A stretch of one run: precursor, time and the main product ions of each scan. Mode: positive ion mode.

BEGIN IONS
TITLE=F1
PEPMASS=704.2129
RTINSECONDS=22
365.1052 100
362.0961 27
163.0598 13
366.1078 6
325.1135 5
145.0492 5
353.0913 4
272.0659 3
363.0991 2
281.0689 1
343.1231 1
127.0391 1
END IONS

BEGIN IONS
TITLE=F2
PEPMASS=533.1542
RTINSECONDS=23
362.0962 100
353.0906 56
272.0636 56
191.0382 55
263.0601 34
281.0692 33
200.0439 28
182.0338 26
321.0499 24
261.0262 11
279.0389 9
332.0846 7
344.0890 6
363.0962 6
254.0565 5
201.0077 5
354.0937 5
193.0331 4
381.0737 4
170.0325 4
161.0282 4
242.0561 3
323.0782 3
264.0625 3
173.0268 3
251.0641 3
85.0312 3
192.0397 3
127.0395 3
97.0287 3
273.0640 2
363.0543 2
237.0300 2
322.0548 2
99.0467 2
201.0462 2
END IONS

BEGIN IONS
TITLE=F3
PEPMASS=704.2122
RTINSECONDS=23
365.1048 100
362.0962 30
163.0598 14
325.1119 6
366.1076 6
353.0920 5
145.0477 4
272.0633 2
363.0985 2
343.1234 1
281.0737 1
END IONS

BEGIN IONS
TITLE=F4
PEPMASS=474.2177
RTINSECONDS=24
132.1015 100
145.0500 16
86.0982 15
132.0742 10
133.1051 9
279.0364 5
127.0379 5
221.0181 4
146.0580 3
97.0259 3
212.1270 3
178.9819 3
134.1120 3
161.0109 3
91.0383 3
133.0716 3
134.0395 3
163.0589 3
END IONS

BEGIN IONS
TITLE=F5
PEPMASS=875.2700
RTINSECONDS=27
362.0966 100
533.1534 11
363.1003 7
533.6564 6
353.0923 4
364.0915 3
534.1636 2
281.0759 1
272.0700 1
END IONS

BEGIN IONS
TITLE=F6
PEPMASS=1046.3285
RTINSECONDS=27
362.0980 100
533.1548 47
365.1053 20
533.6556 13
163.0601 10
325.1151 9
363.0982 9
534.1584 8
343.1237 5
360.1515 2
535.1521 2
534.6548 2
145.0478 2
364.1020 2
366.1100 1
326.1153 1
344.1188 1
704.2087 1
END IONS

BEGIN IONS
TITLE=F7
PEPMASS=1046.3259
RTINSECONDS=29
362.0967 100
533.1545 49
365.1060 23
533.6568 22
363.0990 13
325.1121 8
343.1243 8
534.1519 6
360.1490 5
364.0922 3
163.0575 3
216.0648 2
704.2142 2
534.6644 2
326.1193 1
366.1119 1
366.1386 1
534.3033 1
367.1078 1
535.6531 1
344.1193 1
END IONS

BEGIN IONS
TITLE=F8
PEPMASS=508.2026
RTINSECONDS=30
120.0811 100
166.0856 68
121.0838 9
365.1039 8
167.0881 7
149.0583 6
107.0488 5
131.0481 4
103.0542 4
163.0587 3
120.1283 3
145.0466 2
255.0762 2
191.0390 2
200.0617 2
127.0385 2
97.0320 2
166.1532 2
261.0256 1
321.0442 1
279.0377 1
347.0970 1
END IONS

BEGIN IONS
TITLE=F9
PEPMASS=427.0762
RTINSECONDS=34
279.0402 100
261.0283 50
170.9942 22
189.0063 20
158.9950 13
191.0375 13
237.0275 13
219.0174 12
195.0176 11
185.0199 9
243.0170 9
207.0219 9
165.0079 8
280.0396 8
321.0511 8
263.0525 7
236.0542 7
245.0665 7
182.0358 7
177.0134 7
252.9739 7
213.0024 6
225.0066 6
255.0483 6
153.0050 6
245.9979 6
161.0092 6
193.0456 6
297.0894 6
318.0357 6
216.9974 5
249.0396 5
98.9763 5
210.0040 5
294.9952 5
201.0109 5
END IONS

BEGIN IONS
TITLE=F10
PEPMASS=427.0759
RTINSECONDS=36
279.0392 100
261.0285 50
158.9959 18
170.9993 17
237.0290 14
177.0097 13
280.0427 13
179.0234 12
182.9988 12
191.0334 12
189.0078 12
219.0183 12
207.0137 11
203.0224 11
213.0061 10
165.0475 10
252.0717 10
213.0294 9
201.0147 8
297.0413 8
174.0049 7
185.0051 7
278.9675 7
200.0430 7
154.0265 7
210.1037 6
182.0283 6
240.0229 6
377.1767 6
218.0429 6
201.0538 6
262.0341 6
305.0912 6
268.0029 6
124.9874 5
END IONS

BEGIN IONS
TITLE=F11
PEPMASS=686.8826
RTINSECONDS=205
230.1138 100
183.1502 60
119.0827 58
211.1425 58
282.1812 52
195.0764 45
365.2045 44
572.3256 44
252.1103 39
365.7081 32
572.8321 31
448.2328 29
615.3587 28
478.3035 24
202.1183 24
110.0719 22
334.1918 22
379.1700 21
265.1272 20
212.1010 20
415.2532 19
470.2783 18
666.3568 18
519.2677 16
205.1173 15
413.7350 15
456.2777 15
587.3679 15
231.1177 15
169.1343 14
308.1828 13
414.2345 13
379.2290 12
511.2845 12
456.7787 11
573.3302 11
END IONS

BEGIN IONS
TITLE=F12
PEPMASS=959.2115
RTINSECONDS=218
286.1760 100
183.1499 24
211.1422 24
385.2401 11
287.1812 9
858.9009 8
189.1215 7
143.1180 6
830.3690 5
858.6676 4
729.3500 4
187.1080 4
672.6747 4
827.0383 4
858.4000 4
86.1000 3
734.8313 3
809.6236 3
735.5972 3
763.9009 3
189.0812 3
795.8320 3
217.0822 3
599.6575 3
256.1795 3
823.1369 3
853.9119 3
485.2309 3
797.4066 3
826.1475 3
END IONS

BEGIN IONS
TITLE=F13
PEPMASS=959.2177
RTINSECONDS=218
286.1750 100
183.1485 25
211.1426 24
287.1780 13
858.3926 8
143.1172 6
189.1232 5
385.2443 5
830.1333 5
189.0833 5
787.8538 4
558.7781 4
384.2521 4
364.1262 4
734.6475 4
430.1755 4
172.1071 4
468.8054 4
673.8243 4
737.3109 4
211.1135 3
726.0697 3
268.8359 3
270.1668 3
887.9351 3
746.6609 3
286.2357 3
797.4155 3
740.9880 3
859.1405 3
288.1811 3
689.7851 3
880.4695 3
END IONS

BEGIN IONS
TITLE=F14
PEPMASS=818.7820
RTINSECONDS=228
199.1438 100
226.1186 81
169.1349 31
714.7080 25
226.1504 24
227.1207 21
715.0471 19
211.1418 19
171.1486 18
752.7473 18
511.7840 17
753.4073 16
310.2132 16
197.1262 15
283.1221 15
471.2250 14
715.3945 13
650.3408 12
649.3250 12
752.4132 12
370.7226 11
425.2958 11
198.1198 11
453.2188 9
643.9985 9
600.2595 9
540.3053 9
312.2246 9
753.7184 8
308.1570 8
810.4115 8
611.9993 8
298.1362 8
622.0351 8
642.3344 8
360.1361 7
END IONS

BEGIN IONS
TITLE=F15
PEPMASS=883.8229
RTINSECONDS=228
589.3200 100
862.4716 96
572.3273 94
753.4091 89
205.1193 81
280.1649 81
448.2293 80
572.8295 70
729.3967 68
197.1280 68
199.1795 67
110.0710 66
230.1108 63
540.7922 61
744.9037 57
252.1078 57
589.8243 54
426.2360 53
183.1506 52
445.2657 50
804.4419 49
863.4824 48
298.1767 48
365.2039 47
282.1818 47
666.3531 46
689.3798 45
638.8524 44
227.1762 43
456.2734 42
615.3547 41
341.2169 40
169.1347 40
680.8801 39
413.7312 36
744.4037 35
END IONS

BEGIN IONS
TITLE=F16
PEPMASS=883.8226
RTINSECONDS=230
280.1654 100
729.4033 97
862.4769 96
197.1286 83
169.1332 82
183.1478 80
448.2293 80
572.3282 73
230.1142 70
589.3190 65
205.1189 59
227.1746 58
252.1092 56
426.2365 53
199.1810 51
282.1817 50
804.4329 48
136.0763 48
298.1773 47
730.4094 45
211.1437 45
863.4781 44
753.4018 44
572.8273 43
519.2620 42
744.4028 42
541.2974 42
110.0717 42
639.3497 42
341.2176 41
445.2678 39
666.3538 39
540.7919 38
753.9076 37
365.7050 36
615.3583 35
END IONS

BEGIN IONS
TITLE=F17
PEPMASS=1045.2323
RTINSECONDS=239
372.1489 100
243.1071 53
426.2388 46
485.2376 34
701.8781 32
785.4468 31
226.0822 30
183.1469 30
862.4798 29
701.3741 28
408.2266 26
598.3188 26
644.8358 26
355.1276 26
427.2386 26
205.1178 24
169.1316 24
280.1657 23
863.4792 23
572.8414 22
197.1284 21
783.4173 21
572.3235 21
315.2079 20
666.3492 20
933.5045 20
448.2310 19
230.1107 19
645.3442 19
252.1092 19
377.2267 18
881.4704 18
136.0756 18
711.3932 18
211.1448 18
282.1770 18
END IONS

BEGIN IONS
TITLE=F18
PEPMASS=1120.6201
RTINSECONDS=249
862.4761 100
784.9396 99
1120.6257 93
426.2368 90
785.4490 89
227.1752 88
598.3131 79
199.1814 74
197.1275 69
711.3993 62
243.1095 62
895.9888 56
298.1776 53
572.3292 49
785.9444 46
577.3065 46
448.2280 46
729.4018 46
572.8347 45
341.2184 45
757.9157 44
863.4780 43
358.2502 41
230.1115 40
824.4839 40
896.4943 38
937.5668 38
205.1188 37
758.4170 36
599.3163 35
1108.6239 33
994.0568 33
712.3961 33
372.1538 31
485.2329 31
415.2567 30
END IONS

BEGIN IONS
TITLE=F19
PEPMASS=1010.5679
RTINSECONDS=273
169.1338 100
572.3275 90
325.1865 89
396.2241 84
280.1656 79
729.4033 75
622.3904 73
509.3094 71
197.1285 66
862.4711 63
282.1790 56
426.2350 52
211.1434 49
183.1488 48
143.1194 47
572.8273 46
933.5083 44
448.2297 43
205.1181 40
365.2079 36
298.1777 32
230.1118 32
679.4143 32
863.4865 32
510.3082 31
666.3558 31
136.0768 30
110.0731 30
566.3242 29
730.4006 29
615.3621 28
408.2245 28
252.1104 27
589.2938 26
171.1104 26
427.2385 25
END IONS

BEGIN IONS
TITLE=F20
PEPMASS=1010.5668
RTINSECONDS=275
325.1869 100
280.1664 89
197.1285 75
396.2253 70
572.3334 65
205.1163 59
169.1342 50
572.8321 45
298.1756 42
509.3084 39
183.1478 36
729.4038 36
622.3875 35
397.2228 34
862.4736 34
230.1126 34
566.3271 32
143.1154 31
426.2365 30
282.1829 29
281.1693 27
448.2280 27
101.0724 26
214.1546 26
211.1448 25
413.7304 25
415.2564 24
136.0734 24
258.1075 23
666.3572 23
261.1252 20
615.3649 20
863.4858 20
268.1663 20
740.4005 19
470.2763 18
END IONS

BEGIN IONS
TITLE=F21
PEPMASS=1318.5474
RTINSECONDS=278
1143.6477 100
354.1765 81
300.1727 72
369.1899 71
1144.6521 59
572.3267 52
387.2038 49
784.9453 43
552.3082 39
453.2442 39
272.1798 38
862.4743 36
486.2699 35
572.8301 34
663.4115 33
426.2346 31
226.1193 29
1145.6554 26
280.1649 26
729.4073 24
468.2669 24
906.5282 23
785.4429 22
469.2696 22
205.1230 21
906.0353 21
785.9418 21
298.1751 20
730.3956 20
955.5579 20
448.2254 20
405.2265 20
933.5211 19
211.1452 19
301.1721 19
396.2180 18
END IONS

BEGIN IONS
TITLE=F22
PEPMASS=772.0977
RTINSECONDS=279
229.1536 100
226.1197 35
339.1988 20
198.1224 16
110.0728 12
461.2853 12
211.1415 10
230.1548 9
217.0970 9
684.7339 8
574.3054 8
333.1668 8
675.3930 8
120.0824 8
748.5958 8
235.1075 8
383.0615 7
223.9141 7
251.1544 7
462.0780 7
488.2063 7
130.1096 7
191.1107 7
524.3132 6
538.9686 6
622.0302 6
593.3284 6
205.1453 6
263.1030 6
439.2964 6
643.8351 6
751.9349 6
551.4285 6
741.9593 6
115.0359 6
227.1029 6
END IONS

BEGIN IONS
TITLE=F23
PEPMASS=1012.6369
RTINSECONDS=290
226.1173 100
183.1495 53
323.1683 40
624.3727 33
211.1474 31
355.2316 28
327.1702 28
309.1557 28
354.1758 25
511.2808 24
227.1271 22
436.2506 21
197.1325 21
952.5377 20
565.3620 20
226.1534 20
440.2485 19
697.3843 18
812.4512 17
696.4101 17
282.1802 17
212.1438 17
243.1471 16
572.3420 16
169.1358 16
261.1279 16
493.2782 16
717.4197 16
606.3639 16
230.1081 16
280.1676 16
740.3668 16
325.1791 15
598.2915 15
604.8256 15
453.2485 15
END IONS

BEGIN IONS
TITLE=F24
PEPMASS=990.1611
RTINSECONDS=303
226.1188 100
183.1494 49
211.1444 40
354.1760 32
323.1701 31
198.1220 28
624.3702 28
327.1667 25
436.2550 22
640.3783 21
101.0711 19
598.3018 18
448.2301 16
640.8823 16
511.2878 15
453.2429 14
226.1539 14
697.3721 14
217.1294 14
339.2021 13
212.1429 13
507.2215 12
110.0715 12
372.1486 12
205.1163 11
227.1213 11
574.8340 11
426.2379 11
355.1776 10
663.3992 10
396.2262 10
309.1584 10
444.2381 10
185.0888 9
245.1293 9
437.2539 9
END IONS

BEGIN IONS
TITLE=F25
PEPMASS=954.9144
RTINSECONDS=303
226.1179 100
211.1407 55
183.1466 52
624.3636 42
323.1711 34
198.1250 25
115.0868 25
227.1160 24
354.1703 23
436.2524 23
230.1165 21
84.0453 19
697.3606 18
470.2451 17
239.1114 16
862.4769 16
727.9213 16
110.0739 16
226.1561 16
598.3157 16
355.1736 15
227.1728 15
630.3630 15
721.9202 15
322.1729 14
187.1455 14
280.1639 14
440.2522 14
512.2814 13
622.3341 13
212.1452 13
785.4623 13
327.1643 13
678.8822 13
735.4235 13
388.1743 13
END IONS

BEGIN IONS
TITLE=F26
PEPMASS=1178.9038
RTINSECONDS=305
226.1184 100
341.1817 41
211.1467 29
227.1190 23
183.1511 19
436.2641 18
596.3700 14
470.2611 12
887.4825 11
720.3819 11
323.1709 11
226.1581 11
246.1392 10
533.3182 10
906.4785 10
228.1325 10
511.2834 10
260.1076 10
396.2173 9
101.0690 9
505.2978 9
1100.8657 9
903.4833 9
327.1768 9
700.3571 8
1065.5067 8
444.2364 8
661.8816 8
956.0711 8
511.3150 8
437.2596 8
93.0451 8
343.1823 8
699.3488 8
505.3281 8
788.4406 8
END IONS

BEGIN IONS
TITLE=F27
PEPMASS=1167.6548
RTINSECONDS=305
226.1194 100
211.1430 62
436.2537 49
323.1727 37
183.1476 32
327.1671 29
1143.6466 27
640.3755 25
511.2914 22
198.1226 22
309.1555 18
1144.6521 18
408.2609 18
507.2360 18
470.2422 18
624.3687 16
533.3163 16
493.2796 16
440.2476 16
453.2433 15
697.3651 15
466.2432 15
598.3137 15
354.1759 14
115.0861 14
227.1199 14
422.2404 13
356.1924 13
640.8819 13
1059.6055 13
429.2398 13
753.4326 13
305.1649 13
862.4734 13
452.2840 13
184.1527 12
END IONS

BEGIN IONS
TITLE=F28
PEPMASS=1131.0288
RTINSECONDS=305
226.1198 100
624.3723 76
211.1460 54
183.1478 53
354.1765 39
323.1773 32
436.2499 31
1059.6140 30
470.2405 27
862.4710 27
339.2035 26
697.3636 26
511.2864 26
453.2437 21
197.1266 21
784.9499 20
408.2640 20
324.2249 20
598.2978 20
327.1682 19
198.1215 19
226.1521 19
698.3815 18
422.2368 18
1043.5752 18
261.1236 17
572.3392 17
785.4592 17
282.1852 17
488.2183 16
663.4220 16
205.1177 16
452.2898 16
396.2222 16
473.7760 16
328.1740 16
END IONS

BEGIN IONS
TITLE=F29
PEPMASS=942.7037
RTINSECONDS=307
226.1176 100
183.1485 62
211.1430 60
436.2547 36
453.2408 29
339.2012 26
327.1663 25
511.2899 23
323.1737 23
512.2859 22
624.3725 22
354.1752 19
120.0795 19
197.1284 18
625.3691 17
136.0780 17
309.1546 16
235.1060 15
697.3796 15
604.8297 15
226.1548 15
205.1166 14
812.4377 14
198.1247 14
533.3034 14
243.1428 14
648.4464 13
227.1647 13
513.7773 13
452.2850 13
663.4093 13
736.9111 13
115.0850 13
252.1068 13
169.1323 12
325.1900 12
END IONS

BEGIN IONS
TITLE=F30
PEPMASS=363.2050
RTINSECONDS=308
237.1009 100
219.0888 21
238.1039 12
201.0795 11
183.0701 10
255.1114 9
363.2019 5
202.0833 3
239.1000 2
256.1099 2
237.1402 2
292.9049 2
184.0724 2
247.0080 1
135.0035 1
END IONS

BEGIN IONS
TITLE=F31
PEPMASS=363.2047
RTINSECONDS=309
237.1012 100
219.0903 22
183.0676 14
238.1020 13
201.0773 11
255.1122 7
239.0974 3
363.2032 3
202.0887 3
220.0986 2
260.1138 2
167.0245 2
279.1218 2
187.9987 2
209.0660 1
97.9718 1
346.1959 1
219.1977 1
276.1119 1
306.8293 1
285.9572 1
182.9976 1
256.1167 1
185.0717 1
219.2356 1
221.0947 1
263.1169 1
247.0889 1
293.1591 1
END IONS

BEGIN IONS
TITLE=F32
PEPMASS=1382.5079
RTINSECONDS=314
1363.7297 100
1364.7341 68
410.2368 51
211.1431 50
682.3735 46
453.2460 45
578.3010 42
367.2360 41
1285.6897 41
566.3322 41
1365.7512 39
226.1156 38
465.2186 38
268.1664 38
480.3200 37
736.3650 36
776.4753 36
1167.6157 36
1365.7189 35
737.3708 33
244.1662 31
473.2326 30
549.3409 30
579.3110 29
584.3070 29
340.1561 28
1284.6906 27
738.9052 25
683.3805 24
437.2174 24
233.1257 24
282.1791 24
169.1022 23
961.4753 23
889.5485 22
240.1725 20
END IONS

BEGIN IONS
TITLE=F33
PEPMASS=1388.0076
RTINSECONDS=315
1363.7268 100
1364.7195 90
410.2369 37
1365.7369 36
183.1453 35
682.3659 34
736.3594 34
460.2179 33
226.1191 30
367.2339 29
480.3264 27
473.2378 27
1284.7040 27
1167.6061 25
1168.6150 23
683.3707 22
685.3307 22
584.3035 22
268.1650 21
578.3148 21
244.1632 20
961.4748 20
603.3079 18
696.3406 18
682.8689 18
453.2502 18
368.2358 17
277.1581 17
1171.6107 16
846.4485 16
1005.0728 16
465.2126 15
942.5003 15
677.3978 15
245.1279 15
938.5022 15
END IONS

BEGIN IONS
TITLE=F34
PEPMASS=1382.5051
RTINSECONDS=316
1363.7264 100
1364.7308 73
578.2975 56
566.3286 55
410.2381 48
226.1192 43
736.3652 40
268.1647 39
1284.6970 38
453.2486 37
1167.6046 37
1365.7385 33
367.2383 32
465.2118 30
1285.7014 28
460.2182 28
473.2446 27
549.3330 27
683.3691 27
183.1493 26
211.1446 26
737.3659 25
682.3672 24
169.0970 23
776.4645 23
245.1287 22
318.1453 22
244.1653 22
584.8092 21
961.4773 21
282.1840 21
584.3095 21
1168.6127 21
437.2162 20
682.8683 19
579.3035 19
END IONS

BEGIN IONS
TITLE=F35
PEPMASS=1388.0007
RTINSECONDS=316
1363.7303 100
1364.7296 67
736.3708 53
226.1174 51
1365.7310 51
566.3248 39
578.2935 37
584.8090 35
268.1681 32
1284.6827 29
410.2388 29
480.3127 27
460.2170 26
211.1443 26
1366.7330 25
1285.6896 25
473.2346 24
1167.6030 23
584.3151 22
282.1754 21
349.1839 21
1168.5875 21
677.3931 21
682.3727 21
942.5002 21
1286.6964 21
169.0974 20
183.1473 20
465.2141 19
437.2276 19
636.2978 18
825.3783 17
1143.6165 16
340.1646 16
739.9082 16
244.1654 16
END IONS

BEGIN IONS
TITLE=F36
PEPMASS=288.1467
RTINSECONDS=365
265.1320 100
247.1226 52
229.1111 26
266.1388 24
211.1017 20
283.1421 20
248.1284 18
125.0223 4
212.1013 4
269.1281 4
201.1267 3
129.9958 3
247.2768 3
233.0752 3
267.1464 3
161.0145 3
139.0140 3
165.0427 3
233.1055 3
180.9686 3
242.2440 3
157.0690 3
180.0554 3
219.0860 3
227.0658 3
251.0919 3
135.0098 3
241.1428 2
184.9877 2
206.1868 2
147.0296 2
150.9718 2
154.9822 2
231.1003 2
145.9646 2
284.1598 2
END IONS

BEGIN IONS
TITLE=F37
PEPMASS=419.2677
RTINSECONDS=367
265.1322 100
247.1218 57
229.1105 19
211.1005 12
266.1344 10
283.1428 10
248.1255 6
419.2650 3
401.2573 2
230.1163 2
267.1340 1
284.1406 1
212.1053 1
END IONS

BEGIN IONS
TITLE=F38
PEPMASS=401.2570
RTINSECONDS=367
265.1323 100
247.1215 77
229.1112 21
211.1000 17
283.1427 15
266.1348 11
248.1247 10
249.1523 5
385.2798 3
212.1013 3
288.1461 2
247.0847 2
285.1480 2
267.1341 1
230.1117 1
247.1701 1
287.1698 1
284.1456 1
247.0009 1
401.2539 1
173.0131 1
231.1449 1
END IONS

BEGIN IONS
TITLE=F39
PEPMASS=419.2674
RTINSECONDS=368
265.1317 100
247.1213 53
229.1108 20
211.1004 13
266.1349 8
283.1426 8
248.1245 5
230.1146 4
267.1410 3
212.0979 1
419.2672 1
249.1272 1
288.1540 1
247.1803 1
END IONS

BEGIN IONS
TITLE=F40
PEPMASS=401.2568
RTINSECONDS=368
265.1319 100
247.1223 57
229.1115 14
211.1028 13
266.1346 9
283.1412 8
249.1545 6
230.1165 5
248.1220 3
385.2788 3
229.0715 3
247.0870 3
212.1059 2
249.1230 2
247.2378 2
231.1081 2
267.1382 2
248.1557 2
195.1223 2
288.1489 1
303.1541 1
213.0897 1
207.9714 1
213.1343 1
242.0193 1
339.1298 1
258.3054 1
247.2794 1
169.0835 1
185.0130 1
189.0234 1
185.0465 1
284.1532 1
186.9611 1
309.1774 1
201.0067 1
END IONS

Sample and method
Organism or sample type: Homo sapiens
MS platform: maXis
Study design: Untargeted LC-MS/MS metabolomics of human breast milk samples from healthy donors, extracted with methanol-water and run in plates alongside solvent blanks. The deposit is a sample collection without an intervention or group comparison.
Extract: methanol-water (4:1)
Clinical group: healthy
Method: positive ESI, C18 RP-UPLC, maXis Impact, 10 uL injection
Material: breast milk
